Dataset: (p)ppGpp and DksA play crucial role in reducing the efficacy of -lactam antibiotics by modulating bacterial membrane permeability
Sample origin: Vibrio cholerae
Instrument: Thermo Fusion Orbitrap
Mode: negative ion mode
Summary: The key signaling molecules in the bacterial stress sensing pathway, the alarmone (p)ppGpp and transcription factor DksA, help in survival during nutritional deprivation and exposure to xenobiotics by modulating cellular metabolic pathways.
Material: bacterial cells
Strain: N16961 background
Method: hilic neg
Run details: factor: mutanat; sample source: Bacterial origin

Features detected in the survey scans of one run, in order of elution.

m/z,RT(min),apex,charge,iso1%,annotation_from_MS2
693.4714,0.97,2.1e6,1,40,
691.4559,0.97,1.2e6,1,38,PG 30:1; C36H69O10P [M-H]-
773.5337,0.97,4.0e5,1,50,PG 36:2; C42H79O10P [M-H]-
759.5182,0.97,1.7e5,1,45,PG 35:2; C41H77O10P [M-H]-
665.4405,0.97,1.2e5,-,-,PG 28:0; C34H67O10P [M-H]-
733.5031,0.97,6.4e4,1,40,
817.4645,0.97,5.8e4,1,42,
351.2906,1.00,8.9e5,1,22,C22H39O3-
339.3269,1.00,1.4e5,-,-,
616.4699,1.00,5.7e4,-,-,
283.2643,1.03,3.5e7,1,19,
281.2488,1.03,2.7e7,1,19,
269.2487,1.03,1.6e6,1,17,C17H33O2-
112.9854,1.03,1.5e6,-,-,
443.2474,1.03,9.9e5,-,-,C23H39O6S-
311.2957,1.03,4.6e5,-,-,
295.2644,1.03,4.2e5,-,-,
279.2332,1.03,3.6e5,-,-,
323.2593,1.03,3.5e5,-,-,C20H35O3-
134.8945,1.03,3.3e5,-,-,
297.2798,1.03,2.1e5,-,-,
68.9955,1.03,1.7e5,-,-,
381.2415,1.03,1.7e5,-,-,
379.2257,1.03,1.5e5,-,-,
655.5520,1.03,1.4e5,1,44,
627.5207,1.03,1.2e5,-,-,
136.8915,1.03,8.5e4,-,-,
309.2800,1.03,7.3e4,-,-,
253.2176,1.06,8.1e7,1,17,
255.2329,1.06,5.5e7,1,18,
417.3222,1.06,4.1e7,1,26,C23H45O6-
393.2777,1.06,9.6e6,1,23,
583.4943,1.06,5.5e6,1,38,
585.5102,1.06,4.9e6,1,36,
403.3065,1.06,4.4e6,1,23,
400.3068,1.06,2.7e6,1,23,
628.4695,1.06,2.3e6,1,43,
630.4858,1.06,1.4e6,1,43,
641.5732,1.06,7.6e5,-,-,
297.2436,1.06,7.4e5,1,14,
241.2175,1.06,6.6e5,-,-,
351.1945,1.06,5.6e5,1,23,
271.2280,1.06,4.9e5,1,21,
656.5011,1.06,4.9e5,-,-,
390.2402,1.06,4.9e5,1,33,
251.2020,1.06,4.9e5,1,19,
658.5173,1.06,4.5e5,1,42,
353.2100,1.06,3.8e5,1,23,
116.9283,1.06,3.5e5,-,-,
267.2330,1.06,2.8e5,-,-,
645.4505,1.06,2.5e5,1,41,
757.1692,1.06,2.4e5,1,41,
445.3534,1.06,1.9e5,-,-,
643.4345,1.06,1.8e5,1,33,
671.4660,1.06,1.7e5,1,40,
299.2229,1.06,1.5e5,-,-,
233.1548,1.06,1.4e5,1,12,
301.2385,1.06,1.4e5,-,-,
337.1787,1.06,1.3e5,1,20,
205.1598,1.06,1.0e5,-,-,
239.2018,1.06,9.8e4,-,-,
305.1889,1.06,9.2e4,-,-,
543.2967,1.06,8.5e4,-,-,
313.0787,1.06,7.1e4,-,-,
335.2206,1.06,6.7e4,-,-,
227.2442,1.06,6.1e4,-,-,
389.2910,1.09,8.9e7,1,23,
227.2017,1.09,2.7e7,1,15,
374.2451,1.09,1.9e7,1,22,C21H32N3O3-
434.2660,1.09,1.8e7,1,24,
365.2466,1.09,8.5e6,1,20,
375.2753,1.09,8.2e6,1,22,
420.2504,1.09,4.0e6,1,24,
372.2758,1.09,3.8e6,1,22,
410.2217,1.09,3.5e6,1,23,
269.2124,1.09,3.0e6,1,18,
557.4786,1.09,2.4e6,1,37,
667.4216,1.09,1.6e6,1,49,
602.4540,1.09,1.2e6,1,38,
225.1862,1.09,1.2e6,1,13,C14H25O2-
417.2512,1.09,1.2e6,-,-,
641.4060,1.09,9.8e5,1,39,
669.4385,1.09,7.6e5,1,45,
361.1875,1.09,6.0e5,-,-,
301.1661,1.09,4.9e5,1,14,
325.1789,1.09,2.7e5,1,16,
443.1975,1.09,2.1e5,-,-,
137.0243,1.09,1.7e5,-,-,
697.4696,1.09,1.7e5,-,-,
347.1716,1.09,1.3e5,-,-,
277.1811,1.09,1.1e5,-,-,
213.1861,1.09,9.3e4,-,-,
299.2592,1.09,9.1e4,1,27,
415.3064,1.09,9.1e4,-,-,
295.2279,1.09,8.5e4,-,-,
787.4716,1.09,8.4e4,1,37,
240.0594,1.09,7.9e4,-,-,
313.2387,1.09,6.5e4,-,-,
599.4894,1.09,6.2e4,-,-,
327.1500,1.09,5.6e4,-,-,
473.2181,1.12,3.4e7,1,29,
459.2025,1.12,4.7e6,1,26,
449.1737,1.12,2.3e6,1,25,
456.2028,1.12,1.9e6,1,26,
361.2598,1.12,1.2e6,1,19,C19H37O6-
239.0597,1.12,4.5e5,-,-,
199.1704,1.12,4.4e5,-,-,
293.1759,1.12,4.2e5,1,20,
241.1811,1.12,2.6e5,1,11,
491.3589,1.12,2.0e5,-,-,
243.1967,1.12,1.9e5,-,-,
439.2831,1.12,1.8e5,-,-,
402.3226,1.12,1.6e5,-,-,
358.2967,1.12,1.1e5,-,-,
375.2429,1.12,1.1e5,-,-,
179.0713,1.12,9.7e4,-,-,
515.2652,1.12,9.3e4,-,-,
267.1968,1.12,8.5e4,-,-,
287.2230,1.12,7.3e4,-,-,
311.1632,1.12,6.6e4,-,-,
575.2867,1.12,6.3e4,-,-,
435.2334,1.12,6.2e4,-,-,
333.2284,1.12,5.9e4,-,-,
463.3277,1.14,4.8e5,1,24,C24H47O8-
215.1653,1.14,3.5e5,-,-,C12H23O3-
223.0285,1.14,1.7e5,-,-,
171.1390,1.14,1.3e5,-,-,
270.2077,1.14,8.9e4,-,-,
152.0352,1.14,6.1e4,-,-,
183.1026,1.17,9.8e5,1,10,C10H15O3-
165.0408,1.17,4.9e5,-,-,
151.0399,1.17,3.8e5,-,-,
437.2406,1.17,3.2e5,1,20,
511.3041,1.17,3.1e5,1,27,
139.1127,1.17,2.3e5,-,-,
157.1233,1.17,2.0e5,1,9,
225.0621,1.17,1.4e5,-,-,
182.0458,1.17,1.2e5,-,-,
267.1141,1.17,8.1e4,-,-,
213.1497,1.17,8.0e4,-,-,
523.3042,1.17,6.6e4,-,-,
489.2129,1.17,5.8e4,-,-,
483.2729,1.20,4.9e6,1,24,LPG 16:0; C22H45O9P [M-H]-
509.2885,1.20,2.4e6,1,26,
481.2574,1.20,1.3e6,1,27,LPG 16:1; C22H43O9P [M-H]-
135.0450,1.20,6.7e5,-,-,
134.8945,1.20,4.4e5,-,-,
253.1448,1.20,2.6e5,-,-,C14H21O4-
136.8915,1.20,1.4e5,-,-,
162.9398,1.20,1.3e5,-,-,
197.8079,1.20,1.2e5,-,-,
129.0556,1.20,1.1e5,-,-,
144.0453,1.20,9.1e4,-,-,
195.8108,1.20,9.0e4,-,-,
163.0763,1.20,8.9e4,-,-,
135.9208,1.20,6.0e4,-,-,
869.5303,1.23,1.3e5,1,44,
455.2418,1.23,1.1e5,-,-,
187.1340,1.23,7.0e4,-,-,
772.5141,1.23,6.8e4,1,42,
742.5397,1.26,2.1e5,-,-,
285.1264,1.26,1.0e5,1,13,
728.5241,1.26,9.9e4,1,49,
746.4987,1.26,9.9e4,-,-,C39H73NO10P-
129.0920,1.26,6.3e4,-,-,
688.4923,1.29,6.3e6,1,41,
686.4771,1.29,3.0e6,1,43,
714.5082,1.29,2.9e6,1,45,PE 34:2; C39H74NO8P [M-H]-
658.4458,1.29,1.5e5,1,37,PE 30:2; C35H66NO8P [M-H]-
171.1026,1.29,1.2e5,-,-,
115.0399,1.29,6.9e4,-,-,
149.0607,1.29,6.8e4,-,-,
452.2783,1.32,6.7e6,1,23,LPE 16:0; C21H44NO7P [M-H]-
478.2940,1.32,4.8e6,1,25,LPE 18:1; C23H46NO7P [M-H]-
450.2630,1.32,3.8e6,1,23,LPE 16:1; C21H42NO7P [M-H]-
662.4770,1.32,1.6e6,1,37,PE 30:0; C35H70NO8P [M-H]-
660.4613,1.32,8.7e5,1,37,
424.2472,1.32,5.9e5,1,18,
229.0289,1.32,3.1e5,1,9,C8H9N2O4S-
362.2468,1.32,2.8e5,1,17,
121.0293,1.32,2.7e5,-,-,
480.3097,1.32,1.5e5,1,27,
492.3096,1.32,1.3e5,1,27,
128.0174,1.32,1.3e5,-,-,
297.1345,1.32,1.1e5,-,-,
409.2363,1.32,9.6e4,1,22,
634.4459,1.32,8.7e4,1,38,
277.1559,1.32,7.1e4,-,-,
401.3024,1.32,6.6e4,-,-,
126.0017,1.32,6.3e4,-,-,
357.1557,1.32,6.0e4,-,-,
145.0504,1.32,5.7e4,-,-,
245.0603,1.35,7.4e4,-,-,
550.2556,1.35,7.1e4,1,30,
384.2506,1.38,5.8e4,-,-,
398.2662,1.38,5.7e4,1,24,
149.0276,1.41,2.0e5,1,6,
243.1715,1.41,2.0e5,1,13,C12H23N2O3-
487.3059,1.41,1.1e5,1,25,
217.0031,1.41,9.7e4,1,7,
